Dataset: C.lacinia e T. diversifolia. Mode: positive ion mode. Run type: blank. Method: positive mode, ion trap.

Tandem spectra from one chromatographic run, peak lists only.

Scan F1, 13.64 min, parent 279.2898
219.123:100 149.120:82 205.165:32 201.083:14 261.144:5 189.211:5

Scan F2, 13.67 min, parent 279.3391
219.133:100 149.179:69 205.133:45 201.127:24 191.135:8 215.174:5

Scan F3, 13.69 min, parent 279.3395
149.116:100 219.122:89 205.141:69 201.066:39 233.273:6 223.178:5 261.210:4 171.136:4 215.148:4

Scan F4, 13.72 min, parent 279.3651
219.127:100 149.113:43 205.149:27 201.060:27 215.152:8 237.273:5 261.222:4

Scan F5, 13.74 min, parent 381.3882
261.172:100 243.194:84 215.152:81 197.151:33 225.191:25 181.209:22 293.231:19 199.187:17 279.212:14 201.201:14 247.180:13 275.180:12 163.148:12 205.148:8

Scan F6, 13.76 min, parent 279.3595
149.125:100 219.144:84 205.128:30 201.106:25 261.270:5 223.180:5

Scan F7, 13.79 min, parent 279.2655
219.111:100 149.122:90 205.094:52 201.044:15 145.180:8 215.086:7 223.167:6 261.184:5 191.054:5 189.181:4

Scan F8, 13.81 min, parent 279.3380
149.149:100 219.134:84 201.117:28 205.142:15 263.242:6 215.073:5

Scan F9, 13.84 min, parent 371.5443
147.184:100 259.259:79 241.256:13 355.066:11 329.991:9 240.931:8 185.179:6

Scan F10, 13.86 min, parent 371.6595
129.166:100 259.251:58 147.141:56 241.218:41 355.137:15

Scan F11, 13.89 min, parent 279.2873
149.135:100 219.106:64 205.102:33 201.148:24 261.242:7 154.960:7

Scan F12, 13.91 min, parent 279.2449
149.153:100 219.115:92 205.117:46 201.119:17 243.177:10
